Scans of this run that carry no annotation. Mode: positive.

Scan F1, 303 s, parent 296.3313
peaks = [(121.0279,2.8),(149.0229,100.0),(205.0860,18.8),(279.1589,22.0),(296.3323,31.3)]

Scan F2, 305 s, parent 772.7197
peaks = [(184.0727,4.5),(270.3132,10.5),(339.2852,5.7),(382.3722,2.2),(382.4406,100.0),(587.5035,10.3),(589.4824,11.3),(600.5012,8.7),(600.5272,4.4),(712.4193,4.2),(713.4362,3.1),(713.4635,4.4),(713.4855,5.1),(772.7103,20.7)]

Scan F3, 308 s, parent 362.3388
peaks = [(88.1141,5.3),(147.1097,1.8),(201.1488,2.1),(277.2160,1.9),(295.2331,8.3),(309.2430,8.5),(309.2591,2.6),(327.2336,9.4),(327.2559,25.0),(327.3043,4.0),(345.2487,2.8),(345.2716,11.1),(345.2946,11.1),(362.3383,100.0)]

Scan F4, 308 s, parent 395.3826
peaks = [(57.0734,6.0),(59.0632,3.0),(88.1134,5.6),(109.1046,21.7),(110.0586,8.3),(195.1162,2.8),(337.2235,7.3),(350.3483,16.7),(353.1733,11.2),(359.3634,7.5),(377.3571,23.0),(377.3920,23.0),(395.3871,100.0)]

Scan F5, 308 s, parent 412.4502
peaks = [(100.1153,11.9),(282.3101,18.7),(284.2983,26.8),(324.3195,42.5),(338.3373,24.9),(340.3923,26.4),(356.3542,22.5),(356.3905,66.9),(367.3785,12.2),(377.2317,12.4),(394.3974,12.6),(394.4258,38.8),(394.4434,49.2),(395.3886,100.0)]

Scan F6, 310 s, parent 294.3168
peaks = [(137.0579,4.5),(161.0947,33.8),(165.0580,3.7),(203.1051,18.2),(217.1580,4.2),(221.1119,10.2),(235.1387,2.9),(235.1647,9.2),(238.1574,3.0),(252.0884,3.1),(277.1362,3.6),(277.1799,7.4),(277.2181,10.8),(294.3185,100.0)]

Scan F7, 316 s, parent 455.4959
peaks = [(59.0594,1.9),(88.1131,34.1),(133.1028,1.1),(284.2990,13.9),(368.3912,100.0),(413.2622,7.9),(414.2710,67.5),(437.4906,2.7),(438.3768,2.7),(438.4447,3.4),(455.4979,32.1)]

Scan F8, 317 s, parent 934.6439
peaks = [(415.1754,4.3),(471.2406,4.3),(527.3022,7.9),(581.2357,4.7),(583.3647,2.2),(619.2935,2.7),(637.3021,7.3),(675.3598,4.8),(693.3644,11.1),(731.4202,6.8),(749.4246,20.4),(805.4842,4.4),(861.5580,2.4),(934.6434,100.0)]

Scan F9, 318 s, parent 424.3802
peaks = [(254.2830,8.1),(282.3194,16.2),(298.3129,4.6),(312.3599,3.2),(336.3269,1.2),(364.3932,5.0),(366.3811,1.7),(382.3687,9.7),(406.3978,1.8),(406.4248,2.3),(407.3245,1.4),(407.3406,1.4),(407.3815,4.1),(424.3796,100.0)]

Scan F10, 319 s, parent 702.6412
peaks = [(124.9986,1.6),(184.0725,67.3),(185.0751,12.0),(312.3624,100.0),(684.5522,2.8)]

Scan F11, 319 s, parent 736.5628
peaks = [(184.0709,23.1),(283.2758,4.5),(312.3624,12.5),(339.2928,6.8),(340.2917,7.2),(396.3903,5.4),(397.3857,5.4),(424.4023,5.2),(551.4893,8.0),(595.4664,10.1),(595.4850,10.4),(678.5087,100.0),(719.5432,18.6),(719.5753,6.8)]

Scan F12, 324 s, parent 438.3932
peaks = [(59.0612,10.7),(88.1147,6.7),(282.3146,9.9),(298.3142,8.0),(378.1240,13.1),(378.1448,7.4),(378.3098,12.3),(379.1188,21.4),(380.3651,18.1),(380.3913,100.0),(392.2923,6.7),(397.2955,6.7),(421.3371,6.9),(421.3960,9.5)]

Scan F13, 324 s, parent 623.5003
peaks = [(59.0725,1.5),(184.0682,2.5),(184.0787,3.8),(284.3222,1.1),(284.3341,0.6),(312.3628,8.3),(312.3746,2.4),(561.3080,2.4),(606.5063,1.6),(623.5021,100.0)]

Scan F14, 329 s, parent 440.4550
peaks = [(57.0719,2.9),(59.0633,10.7),(88.1141,7.8),(282.3073,8.7),(338.3874,3.6),(382.3608,3.8),(382.4013,37.4),(422.3856,10.7),(422.4350,18.3),(422.4600,4.0),(423.2345,6.7),(423.3908,5.4),(423.4226,14.7),(440.4574,100.0)]

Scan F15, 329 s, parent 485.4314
peaks = [(59.0641,45.1),(132.1349,6.3),(266.2620,7.2),(312.3622,2.0),(326.3695,8.0),(427.4357,6.9),(467.3315,4.8),(467.4566,4.8),(468.3848,2.4),(468.4000,4.8),(485.4328,100.0)]

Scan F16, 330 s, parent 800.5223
peaks = [(184.0699,3.0),(354.3649,7.0),(410.4429,3.2),(447.3487,4.9),(595.4564,2.2),(601.5126,2.5),(601.5400,3.8),(617.4335,3.0),(617.4700,11.3),(713.4322,3.6),(741.4431,17.3),(742.5048,2.4),(742.5500,5.8),(800.5311,100.0)]

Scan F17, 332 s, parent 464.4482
peaks = [(74.0976,13.0),(85.1023,7.6),(141.1639,7.9),(149.0235,25.1),(264.2672,16.6),(289.1789,11.0),(307.1882,8.9),(320.2974,7.5),(429.3745,35.0),(431.3952,7.2),(446.4287,7.0),(447.3470,100.0),(447.4151,10.4),(464.4439,42.6)]

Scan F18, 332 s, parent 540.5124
peaks = [(59.0626,24.2),(60.0618,4.4),(88.1078,4.0),(88.1167,10.3),(89.1150,8.1),(253.1028,3.4),(312.3578,12.6),(326.3803,14.1),(482.4634,12.5),(487.4818,3.1),(523.3914,27.7),(523.4188,29.3),(523.4763,24.4),(540.5123,100.0)]

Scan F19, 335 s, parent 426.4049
peaks = [(59.0629,47.6),(102.1239,8.3),(111.0845,5.4),(282.3149,27.3),(340.3530,10.4),(366.3765,5.9),(368.3507,5.9),(368.3611,8.9),(368.3934,19.7),(370.3703,22.7),(391.4049,6.1),(408.4174,30.1),(409.4062,100.0),(409.4287,15.6)]

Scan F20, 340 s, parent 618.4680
peaks = [(88.1125,20.9),(340.3990,0.7),(562.4005,10.9),(616.4844,1.2),(618.4667,100.0)]

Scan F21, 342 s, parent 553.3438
peaks = [(59.0602,1.3),(127.1087,1.3),(223.0815,1.7),(285.2465,3.4),(298.3414,13.4),(299.3426,2.0),(313.1804,12.5),(313.2742,3.6),(356.0732,1.6),(441.2221,6.6),(497.2788,100.0),(535.5095,17.0),(553.3362,20.0)]

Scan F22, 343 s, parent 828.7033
peaks = [(298.3474,100.0),(772.6388,1.5),(828.7063,69.5)]

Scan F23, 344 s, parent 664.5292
peaks = [(184.0712,21.9),(298.3453,17.7),(299.3507,9.3),(439.2102,1.4),(495.2554,1.5),(496.2620,3.4),(530.4086,1.2),(530.4298,2.8),(549.4943,54.3),(552.3040,2.0),(629.5305,4.2),(646.5583,0.9),(647.4584,1.7),(664.5281,100.0)]

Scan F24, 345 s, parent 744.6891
peaks = [(184.0748,4.9),(298.3476,100.0),(336.3006,3.3),(337.2674,2.9),(339.2745,1.9),(354.3703,10.1),(354.4110,55.5),(391.2836,2.2),(506.4882,2.0),(564.5189,2.1),(603.5286,3.6),(668.5385,2.9),(685.4791,2.9),(744.6873,51.2)]

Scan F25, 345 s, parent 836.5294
peaks = [(298.3497,0.6),(341.3007,0.6),(385.2739,0.8),(576.5707,0.7),(651.5358,43.1),(695.5075,54.7),(736.6063,0.7),(736.6276,0.8),(737.6218,0.7),(738.6097,2.7),(754.6371,0.9),(756.6331,0.8),(778.5417,1.1),(836.5327,100.0)]

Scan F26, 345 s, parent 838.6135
peaks = [(184.0726,10.5),(495.4050,1.3),(578.5240,7.5),(652.5338,2.0),(653.5505,26.4),(696.5074,1.9),(697.5156,16.8),(738.6287,1.5),(740.6074,1.3),(778.5444,1.3),(780.5593,100.0),(781.5283,1.7)]

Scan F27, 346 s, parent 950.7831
peaks = [(298.3493,100.0),(535.2289,2.4),(611.4927,1.3),(806.5948,2.9),(821.4950,5.9),(852.5844,9.0),(950.7809,20.2)]

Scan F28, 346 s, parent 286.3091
peaks = [(88.1182,1.3),(114.1263,1.5),(121.0994,1.6),(143.0899,2.6),(149.0956,3.5),(167.0990,2.8),(240.2767,5.5),(251.2052,13.6),(251.2176,6.8),(254.2704,3.4),(254.2846,12.3),(269.1815,3.5),(269.2148,16.1),(286.3123,100.0)]

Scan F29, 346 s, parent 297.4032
peaks = [(65.0441,1.2),(121.0342,1.2),(149.0233,93.2),(150.0268,100.0),(171.0744,1.1),(205.0860,7.0),(206.0902,28.9),(206.1133,1.2),(210.1619,1.6),(280.1640,38.7)]

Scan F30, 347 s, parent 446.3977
peaks = [(58.0671,1.4),(139.0731,0.8),(280.3039,1.8),(282.3212,10.5),(296.3333,1.4),(324.3266,11.7),(400.3625,0.9),(410.3711,0.9),(417.3659,0.9),(418.3761,2.3),(428.3869,22.2),(429.3644,1.3),(429.3994,1.2),(446.3968,100.0)]

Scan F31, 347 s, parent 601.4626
peaks = [(149.0757,4.6),(184.0962,1.1),(261.1280,1.5),(323.3138,1.1),(323.3351,1.9),(352.3665,1.9),(394.3704,19.9),(471.3990,100.0),(583.4556,53.2),(601.4620,39.7)]

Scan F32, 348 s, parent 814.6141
peaks = [(184.0740,12.8),(627.5338,2.2),(628.5466,1.5),(629.5504,11.7),(671.5105,1.2),(672.5027,1.3),(673.5099,15.0),(754.1265,1.5),(756.5591,100.0),(814.6160,13.6)]

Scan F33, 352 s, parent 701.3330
peaks = [(184.0733,80.2),(299.3609,1.3),(342.3449,4.2),(521.5162,5.2),(539.5344,3.6),(575.4974,100.0),(575.5341,5.2),(603.5283,9.4),(603.5401,3.8),(683.5525,6.0)]

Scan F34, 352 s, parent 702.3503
peaks = [(184.0717,100.0),(185.0753,10.2),(280.2612,36.8),(282.2801,43.7),(298.3433,6.8),(308.2918,34.0),(312.3638,27.6),(339.2880,6.2),(505.4560,12.7),(561.5217,8.0),(576.5032,45.6),(587.4922,6.2),(684.5505,15.5),(685.5678,15.7)]

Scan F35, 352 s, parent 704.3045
peaks = [(86.0973,2.4),(124.9996,5.3),(184.0729,100.0),(185.0758,32.4),(685.5691,1.2),(686.5694,9.6),(702.3319,4.5)]

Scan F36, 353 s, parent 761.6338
peaks = [(184.0727,28.2),(185.0764,1.8),(298.3464,2.6),(299.3518,1.4),(445.3715,1.2),(446.3716,1.8),(576.5090,5.4),(577.5219,2.8),(620.5333,4.2),(703.5773,100.0)]

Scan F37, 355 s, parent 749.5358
peaks = [(184.0738,38.5),(185.0740,4.6),(265.2549,2.0),(298.3512,11.8),(313.2836,1.6),(564.5374,1.9),(577.5226,100.0),(691.5417,2.5),(691.5674,2.1),(731.5607,1.8),(747.1701,3.3)]

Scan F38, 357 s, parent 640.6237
peaks = [(308.2918,1.6),(333.3199,0.7),(333.3362,3.5),(335.3549,1.7),(525.4776,1.4),(622.4839,1.2),(638.5475,1.6),(640.6171,100.0)]

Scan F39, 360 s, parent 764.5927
peaks = [(184.0733,2.8),(203.1797,1.3),(330.2808,1.6),(337.2752,13.5),(578.5206,1.3),(579.5281,5.6),(623.5049,100.0),(706.5405,18.9),(762.0909,1.1)]

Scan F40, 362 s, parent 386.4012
peaks = [(58.0673,1.2),(147.1180,2.2),(161.1290,2.9),(163.1484,1.2),(175.1474,1.7),(215.1781,1.3),(282.3144,12.2),(284.3308,23.0),(300.3286,21.1),(338.3816,2.2),(368.3488,2.1),(368.3903,28.0),(369.3517,54.8),(386.4005,100.0)]

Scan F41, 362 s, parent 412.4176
peaks = [(59.0614,0.5),(62.0621,2.7),(71.0889,0.6),(72.0797,1.0),(112.1161,0.6),(310.3498,0.9),(324.3271,14.3),(338.3444,1.7),(341.3484,1.5),(341.3729,1.0),(354.3825,0.9),(394.4079,3.1),(395.3963,13.0),(412.4208,100.0)]

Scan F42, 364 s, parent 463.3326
peaks = [(223.0834,1.2),(235.0839,0.9),(239.0810,5.2),(251.0832,24.2),(252.0945,1.3),(277.1178,1.1),(294.1410,0.7),(322.1679,2.1),(350.2009,10.3),(351.2077,16.2),(430.0896,0.8),(445.3147,1.4),(446.1251,3.7),(463.3330,100.0)]

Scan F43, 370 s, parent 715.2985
peaks = [(184.0732,4.3),(313.2782,2.5),(393.2576,1.1),(437.4670,2.4),(573.4841,16.3),(574.4935,100.0),(599.5054,3.5),(600.5092,43.6),(698.4489,2.3),(698.4852,3.4),(713.2131,4.6)]

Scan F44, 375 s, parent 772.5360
peaks = [(290.2838,0.6),(336.2902,3.9),(339.2891,25.1),(385.2744,24.0),(388.2612,11.7),(434.2654,2.3),(506.2904,0.8),(508.2846,1.2),(587.5400,1.6),(631.5059,8.9),(754.5260,1.8),(770.0869,0.9),(772.5380,100.0)]

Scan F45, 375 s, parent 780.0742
peaks = [(146.9803,10.9),(184.0733,50.3),(185.0812,7.5),(575.5054,30.5),(597.4901,93.1),(639.5433,7.7),(721.4799,95.0),(721.5442,11.5),(721.5917,13.1),(758.5789,79.0),(759.5782,100.0),(759.6392,6.7),(760.5440,9.7),(760.5904,55.0)]

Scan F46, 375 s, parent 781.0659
peaks = [(146.9816,14.1),(184.0742,20.9),(524.3093,6.8),(575.4795,7.5),(575.5089,20.9),(576.4997,9.8),(597.4872,100.0),(598.4855,32.9),(721.4783,82.8),(721.5301,7.8),(722.4885,39.7),(758.5489,17.7),(759.5869,7.1),(781.0549,16.4)]

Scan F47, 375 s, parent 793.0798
peaks = [(124.9975,11.0),(184.0720,100.0),(607.5546,44.4),(621.5007,15.2),(623.4891,14.4),(624.5264,17.4),(651.5145,16.1),(651.5417,19.9),(759.5800,10.6),(759.6043,15.3),(760.4370,20.3),(780.5443,49.5),(781.5417,19.6),(793.0767,10.6)]

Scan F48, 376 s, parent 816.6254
peaks = [(184.0729,12.4),(629.5492,1.1),(630.5560,1.4),(631.5585,8.7),(675.5365,1.4),(758.5723,100.0),(816.6190,26.4)]

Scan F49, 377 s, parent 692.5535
peaks = [(184.0724,18.5),(419.2575,1.2),(549.4893,3.0),(550.4902,3.0),(551.4971,15.0),(577.5206,100.0),(675.5006,4.4),(692.5516,93.1)]

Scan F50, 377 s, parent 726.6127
peaks = [(250.2532,2.7),(262.2537,33.0),(264.2689,1.3),(280.2644,4.0),(516.5154,2.6),(528.5154,14.8),(530.5306,2.3),(546.5272,48.2),(564.5393,7.8),(708.5809,100.0)]

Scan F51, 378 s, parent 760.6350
peaks = [(124.9995,4.0),(184.0729,100.0),(185.0760,41.1),(186.0775,17.7),(339.2916,3.3),(563.5403,2.5),(581.5566,1.9),(758.1437,7.3)]

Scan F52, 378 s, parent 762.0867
peaks = [(124.9991,2.8),(184.0733,100.0),(185.0746,34.3),(186.0786,27.3),(187.0804,3.9),(339.2842,4.1),(340.2983,2.8),(352.3923,2.4),(564.5397,5.0),(577.5272,19.0),(759.1611,2.7),(760.5630,2.6)]

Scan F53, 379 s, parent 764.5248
peaks = [(313.2744,1.2),(579.5378,21.2),(623.5063,100.0),(764.5287,58.2)]

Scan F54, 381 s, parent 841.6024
peaks = [(655.5676,11.2),(656.5720,100.0),(699.5363,6.6),(700.5414,87.1),(783.5750,7.3)]

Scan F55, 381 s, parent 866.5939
peaks = [(184.0733,8.4),(681.5842,100.0),(808.5895,89.6),(866.6008,80.8)]

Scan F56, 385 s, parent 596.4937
peaks = [(165.0902,4.7),(179.1056,5.9),(207.0997,28.8),(211.0974,4.4),(225.1115,24.2),(291.1643,7.5),(309.1700,34.2),(421.3286,3.1),(477.3952,9.5),(533.4572,11.6),(561.4450,30.7),(578.5891,4.6),(579.4653,41.5),(596.4938,100.0)]

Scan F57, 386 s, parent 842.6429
peaks = [(184.0728,11.9),(655.5658,2.1),(656.5741,3.6),(657.5751,18.4),(701.5423,5.2),(784.5880,100.0),(842.6313,30.4)]

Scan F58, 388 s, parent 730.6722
peaks = [(184.0738,9.4),(285.2479,1.2),(308.2936,2.3),(340.3963,100.0),(533.4962,3.6),(550.5563,2.6),(551.4952,1.6),(568.5631,3.2),(575.5162,1.8),(712.6070,1.4),(713.5900,1.3),(730.6704,13.2)]

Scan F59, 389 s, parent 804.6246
peaks = [(184.0729,11.8),(339.2875,1.2),(605.5514,100.0),(619.5715,2.3),(621.4918,2.6),(745.4799,1.8),(746.5714,60.4),(761.4660,1.2)]

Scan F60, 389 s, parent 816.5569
peaks = [(184.0726,6.0),(631.5697,66.0),(675.5388,100.0),(758.5731,6.8)]

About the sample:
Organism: Mus musculus
Strain: C57BL/6
Treatment: high-fat diet plus streptozotocin
Time: 24 weeks of age
Material: dorsal root ganglia
Dataset: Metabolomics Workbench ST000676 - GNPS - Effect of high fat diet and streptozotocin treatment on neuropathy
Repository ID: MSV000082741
